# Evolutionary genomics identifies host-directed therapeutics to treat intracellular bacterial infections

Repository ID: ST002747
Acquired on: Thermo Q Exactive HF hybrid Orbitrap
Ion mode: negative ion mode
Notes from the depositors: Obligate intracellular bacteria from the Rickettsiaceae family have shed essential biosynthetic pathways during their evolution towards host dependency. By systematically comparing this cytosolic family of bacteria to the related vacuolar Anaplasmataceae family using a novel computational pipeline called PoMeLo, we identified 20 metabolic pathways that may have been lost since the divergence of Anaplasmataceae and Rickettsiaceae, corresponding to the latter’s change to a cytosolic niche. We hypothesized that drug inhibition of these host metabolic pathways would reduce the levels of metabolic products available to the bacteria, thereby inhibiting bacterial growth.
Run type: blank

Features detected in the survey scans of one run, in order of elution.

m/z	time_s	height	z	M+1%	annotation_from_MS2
228.979	2	6.7e5	-	-
232.975	2	7.0e5	-	-
255.822	23	1.9e6	-	-
257.819	23	1.8e6	-	-
243.968	23	1.2e6	-	-
259.816	23	6.4e5	-	-
492.109	23	6.3e5	1	25
221.012	23	3.2e5	-	-
222.829	23	5.1e5	-	-
224.826	23	4.6e5	-	-
257.139	24	4.1e5	-	-
259.119	24	3.5e5	-	-
251.059	24	3.2e5	-	-
261.134	24	3.0e5	-	-
298.943	24	1.2e8	1	4
280.952	24	1.8e6	-	-
311.169	24	1.7e6	1	18
297.153	24	6.0e5	-	-
294.952	24	5.3e5	-	-
273.135	24	4.4e5	-	-
309.174	24	4.3e5	-	-
353.200	24	3.2e5	-	-
435.958	25	3.1e6	1	9
325.184	25	2.0e6	1	18
339.200	25	1.9e6	1	20
265.148	25	1.5e6	1	14
293.176	25	1.4e6	1	19
236.096	25	8.6e5	-	-
497.168	25	5.5e5	-	-
447.135	25	4.5e5	-	-
227.201	25	4.5e5	-	-
248.080	25	4.0e5	-	-
421.942	25	3.1e5	-	-
391.289	25	5.1e6	1	25
255.233	25	3.7e6	1	19
377.273	25	3.1e6	1	18
301.794	25	3.4e5	-	-
421.299	26	1.4e6	-	-
407.193	26	4.0e5	-	-
373.011	26	4.2e5	-	-
508.985	26	4.0e5	-	-
358.995	26	3.3e5	-	-
455.014	26	3.2e5	-	-
590.989	26	3.2e5	-	-
243.160	27	4.6e5	-	-
228.160	27	4.0e5	-	-
242.176	28	2.9e6	1	13	C13H24NO3-
435.958	28	2.2e6	-	-
333.156	28	3.7e5	-	-
331.140	28	3.6e5	-	-
317.160	28	3.2e5	1	25
239.092	28	3.1e5	-	-
221.118	29	1.0e6	1	17
309.171	31	5.8e5	1	18
447.134	31	3.7e5	-	-
236.105	32	4.5e5	1	12
293.176	32	2.6e6	1	19
277.145	32	1.8e6	1	18
221.154	32	3.0e5	-	-
341.985	36	1.2e6	1	9
375.242	37	4.5e5	-	-
339.265	37	1.8e7	1	20
402.261	37	3.3e6	1	19
240.160	37	3.3e5	-	-
275.166	40	3.9e5	1	23
277.181	41	2.4e6	1	19
265.148	42	4.4e6	1	13
297.153	42	1.6e6	-	-
416.022	42	8.1e5	1	10
402.006	42	5.5e5	1	10
311.975	44	3.7e5	-	-
311.169	51	3.9e6	1	19	C17H27O3S-
309.174	51	7.4e5	1	17
269.212	51	4.7e5	1	19
353.200	57	3.7e5	1	21
325.184	61	3.1e6	1	20	C18H29O3S-
339.200	74	1.6e6	1	21
225.186	82	3.8e5	-	-
473.283	92	5.5e5	1	34
485.338	101	4.3e5	-	-
489.278	106	1.7e6	1	33
655.394	107	6.1e5	1	31
587.407	107	9.4e6	1	32
573.391	107	8.2e6	1	27
570.391	107	9.4e5	1	42
513.369	107	8.8e5	1	30
669.410	107	6.2e5	1	31
590.381	107	4.1e5	1	29
586.400	107	6.8e5	-	-
297.243	108	4.1e5	1	23
485.338	109	5.6e6	1	24
567.342	109	4.6e5	1	26
484.332	109	4.0e5	-	-
227.201	112	7.6e5	1	18
253.217	129	4.2e6	1	19
241.217	130	3.5e5	1	18
241.217	139	3.8e5	1	16
279.233	141	1.1e6	1	20
267.233	158	3.2e5	1	24
695.313	170	5.5e5	1	42
681.298	170	3.6e5	1	44
255.233	171	1.3e7	1	18
337.236	171	3.8e5	-	-
281.249	182	1.1e7	1	22
422.351	182	6.0e5	1	28
534.303	184	6.2e5	1	27
465.305	187	5.4e5	-	-
584.300	188	5.1e5	1	31
462.290	189	7.1e5	1	28
956.121	190	3.8e5	1	32
690.183	192	8.9e5	1	26
269.249	193	8.2e5	-	-
378.276	193	9.6e5	1	13
369.241	193	4.2e5	1	19
392.292	196	2.2e6	-	-
395.266	196	3.2e5	-	-
970.137	196	3.6e5	-	-
666.253	197	3.8e5	-	-
367.244	199	1.1e6	-	-
369.301	201	4.4e5	1	24
984.153	203	4.0e5	1	39
472.240	203	3.1e5	-	-
590.240	204	4.9e5	1	32
423.384	205	5.3e5	1	31
680.268	208	4.9e5	1	38
419.320	209	4.5e5	-	-
717.248	209	3.3e5	-	-
718.215	210	2.8e6	1	34
394.263	210	1.3e6	-	-
433.335	210	4.6e5	1	24
529.274	210	4.4e5	1	24
633.344	210	4.0e5	1	36
450.315	210	3.9e5	-	-
397.332	210	3.8e5	-	-
358.151	210	3.4e5	-	-
283.264	210	5.8e7	1	20
365.267	210	2.1e6	1	17
615.540	210	1.5e6	1	34
447.271	210	1.1e6	1	23
417.323	210	6.7e5	-	-
351.252	210	6.4e5	-	-	C19H36NaO4-
433.255	210	6.4e5	-	-
567.536	210	5.3e5	-	-
468.315	210	4.4e5	1	32
729.627	210	3.4e5	-	-
671.522	210	3.1e5	-	-
589.519	210	3.0e5	-	-
490.321	210	9.8e5	1	35
379.252	210	3.8e5	-	-
331.267	210	3.8e5	-	-
294.179	210	3.5e5	-	-
998.168	210	3.4e5	-	-
368.244	210	3.2e5	-	-
694.284	219	5.2e5	1	23
552.184	222	1.1e6	1	27
729.285	228	3.8e5	1	29
618.271	229	5.2e5	1	38
745.280	231	3.2e5	1	33
746.246	231	1.9e6	1	33
708.300	231	4.7e5	1	33
397.332	234	5.1e5	1	25
518.352	235	7.0e5	1	27
562.225	235	3.3e5	1	28
726.266	237	7.5e5	1	42
726.266	243	4.8e5	-	-
311.296	247	2.8e6	1	21
915.601	250	3.1e5	1	56
337.311	250	5.6e5	1	29
726.266	251	3.2e5	-	-
717.249	252	4.8e5	1	30
580.216	252	3.9e6	1	25
757.317	255	4.1e5	1	40
774.278	257	1.6e6	1	35
827.617	257	3.5e5	1	46
773.311	258	3.1e5	-	-
646.303	260	5.1e5	1	35
736.332	260	4.9e5	-	-
745.280	261	3.2e5	1	25
546.384	263	4.7e5	1	33
754.297	267	3.1e6	1	36
590.256	267	4.0e5	1	31
584.300	267	3.7e5	1	31
425.364	270	3.4e5	1	33
828.564	270	2.6e6	1	46
910.567	270	3.0e5	1	48
753.543	273	1.1e6	1	44
745.280	273	3.0e5	-	-
754.297	274	2.8e6	1	34
534.303	274	6.0e5	1	29
654.252	277	4.6e5	-	-
265.148	277	1.0e6	1	18
466.302	277	6.6e5	-	-
657.227	277	3.9e5	1	27
297.153	277	3.5e5	-	-
449.312	278	1.2e6	1	32
464.330	278	7.0e5	1	15
1082.262	278	3.7e5	1	34
309.174	278	3.5e5	-	-
367.244	278	8.1e5	1	25
509.352	278	7.1e5	-	-
798.506	278	3.4e5	1	56
740.548	279	2.6e7	1	42
808.535	279	6.9e5	1	48
586.328	279	3.5e5	1	42
1482.100	279	3.5e5	1	77
463.328	279	2.1e6	-	-
822.551	279	1.8e6	1	49
739.541	279	1.7e6	-	-
417.338	279	8.6e5	1	29
675.390	279	8.2e5	1	57
1504.082	279	3.3e5	1	74
890.538	279	3.6e5	1	53
904.554	280	5.6e5	1	51
825.524	280	5.4e5	1	52
854.291	282	4.0e5	1	40
754.297	284	1.5e6	1	32
484.306	284	3.3e5	-	-
745.280	285	7.5e5	1	37
802.309	286	1.4e6	1	37
785.348	287	5.4e5	1	35
729.285	287	4.2e5	1	44
608.247	287	1.1e7	1	29
783.332	287	6.2e5	1	33
671.243	287	4.3e5	1	30
726.310	287	3.1e5	1	37
801.342	289	3.6e5	-	-
339.327	290	3.4e6	1	25
764.363	293	3.0e5	1	33
666.511	294	5.6e5	-	-
674.334	295	5.0e5	1	37
773.311	295	3.3e5	1	36
618.288	304	7.6e5	1	29
559.347	306	5.1e5	1	39
293.176	307	2.1e6	1	20	C17H25O4-
772.610	307	3.8e5	1	55
505.375	307	6.5e6	1	33
491.360	307	4.4e6	1	36
463.328	307	1.4e6	1	41
878.658	307	8.9e5	1	52
449.313	307	8.8e5	1	36
864.643	307	8.5e5	1	50
675.391	307	6.9e5	-	-
757.316	307	5.1e5	1	26
344.135	307	4.1e5	1	17
453.395	307	3.7e5	1	31
236.105	307	3.7e5	-	-
298.130	307	3.2e5	-	-
726.388	307	3.1e5	1	58
946.645	307	3.1e5	1	77
796.655	308	4.8e6	1	49
783.642	308	1.5e6	1	28
799.629	308	6.9e5	-	-
358.151	308	4.9e5	1	28
692.324	308	4.0e5	1	35
389.291	308	3.5e5	-	-
678.309	308	3.1e5	-	-
722.614	309	3.2e5	1	50
782.639	309	3.5e6	-	-
415.307	309	8.6e5	-	-
695.299	309	3.5e5	1	39
773.311	310	5.4e5	1	29
301.788	310	3.7e5	-	-
353.342	313	4.1e5	-	-
297.153	316	3.1e5	1	26
508.350	316	2.1e6	-	-
265.148	316	1.2e6	1	14
311.169	316	1.0e6	1	22
367.244	316	9.6e5	1	27
339.200	316	6.4e5	1	19
668.268	316	4.8e5	-	-
887.567	316	3.9e5	1	45
232.924	316	3.6e5	-	-
615.539	316	3.1e5	-	-
685.258	316	2.9e6	1	28
682.284	316	1.3e6	1	31
325.184	316	1.1e6	-	-	C18H29O3S-
658.240	316	6.0e5	1	24
481.331	316	5.8e5	1	41
309.174	317	3.1e5	-	-
509.352	317	7.2e5	-	-
830.340	318	1.3e6	1	43
695.299	319	5.1e5	1	37
811.364	320	6.1e5	-	-
773.311	322	9.8e5	1	35
813.379	322	4.5e5	-	-
770.337	323	3.5e5	1	36
757.316	325	4.9e5	1	37
636.278	326	2.1e7	1	29
699.274	326	8.4e5	1	26
570.486	328	3.7e5	1	38
401.291	329	3.4e5	-	-
814.595	330	1.2e6	1	45
221.154	330	4.1e5	-	-
896.598	330	3.4e5	-	-
797.606	330	1.8e7	1	45
505.375	330	6.7e6	1	36
293.176	330	3.0e6	1	21
810.615	330	1.7e6	-	-
1564.225	330	9.5e5	1	95
449.312	330	9.1e5	-	-
737.583	330	5.9e5	1	54
1551.213	330	5.1e5	1	63
865.593	330	4.6e5	1	42
433.335	330	3.9e5	-	-
445.354	330	3.6e5	-	-
893.625	330	1.7e6	1	50
236.105	330	5.4e5	-	-
298.130	330	4.2e5	-	-
344.135	330	4.1e5	-	-
811.621	331	2.7e7	1	47
491.359	331	4.1e6	1	34
879.609	331	1.7e6	1	55
787.577	331	6.6e5	1	46
464.330	331	4.9e5	-	-
786.304	331	4.7e5	-	-
794.606	331	2.9e6	1	45
301.788	331	7.2e5	-	-
358.151	331	6.4e5	-	-
1550.211	331	6.1e5	-	-
287.994	331	3.0e5	-	-
450.315	332	3.2e5	-	-
419.320	332	3.1e5	-	-
559.347	332	6.2e5	1	33
961.611	332	4.8e5	-	-
975.627	332	3.4e5	1	57
702.365	333	8.6e5	1	30
745.280	333	3.8e5	-	-
742.306	333	3.6e5	-	-
785.348	333	3.7e5	1	37
803.294	333	3.6e5	-	-
853.274	334	3.9e5	1	26
675.391	334	3.0e5	1	35
801.344	334	6.1e5	1	35
301.789	335	3.4e5	-	-
367.358	336	6.6e6	1	25
633.492	336	2.1e6	1	44
618.479	336	3.1e5	-	-
636.466	337	4.9e6	1	37
619.476	337	1.3e6	1	40
529.463	337	1.2e6	1	45
635.470	337	1.1e6	-	-
687.464	337	1.0e6	1	39
657.504	337	6.5e5	-	-
632.495	337	4.7e5	-	-
609.447	337	4.5e5	1	49
489.395	338	6.1e5	1	44
552.391	338	3.7e5	1	38
791.556	340	4.7e5	1	44
709.553	340	3.8e6	1	45
646.319	344	6.2e5	1	33
709.314	345	3.2e5	1	36
1238.774	347	3.4e5	-	-
720.356	348	4.2e5	1	47
1175.777	348	1.4e6	1	74
1239.776	348	3.4e5	1	44
723.331	348	9.9e5	1	35
801.343	348	5.6e5	1	36
947.809	348	5.1e5	1	88
473.400	349	7.6e7	1	35	C31H53O3-
519.406	349	1.3e7	1	37
533.422	349	2.5e6	1	39
785.349	349	3.1e5	-	-
516.406	349	6.7e6	1	32
509.377	349	4.0e6	1	35
536.396	349	4.0e6	1	37
587.394	349	4.1e5	-	-
301.792	350	5.9e5	-	-
818.593	351	5.2e5	-	-
804.577	351	3.4e5	-	-
858.371	354	6.3e5	1	46
481.426	356	1.4e6	1	36
830.594	356	4.1e5	1	40
543.442	356	3.1e5	1	46
265.148	357	1.4e6	1	16
367.358	357	8.0e5	1	26
845.612	357	3.3e5	-	-
710.559	357	3.0e5	1	37
713.290	357	1.0e7	1	34
505.375	357	3.4e6	1	38
686.271	357	1.7e6	1	31
311.169	357	1.6e6	1	19
325.184	357	1.5e6	-	-
487.380	357	4.0e5	1	46
309.174	357	4.0e5	-	-
353.200	357	3.1e5	-	-
391.289	357	1.6e7	1	24
377.273	357	6.6e6	1	23
283.264	357	6.2e6	-	-
710.315	357	4.8e6	1	30
696.300	357	1.9e6	1	33
615.540	357	1.9e6	1	39
491.360	357	1.7e6	1	35
463.328	357	1.4e6	1	30
367.244	357	1.2e6	1	24
449.313	357	8.0e5	1	32
297.153	357	6.5e5	1	14
667.516	357	5.9e5	1	39
693.300	357	5.1e5	1	36
705.553	357	4.8e5	1	55
232.924	357	4.2e5	-	-
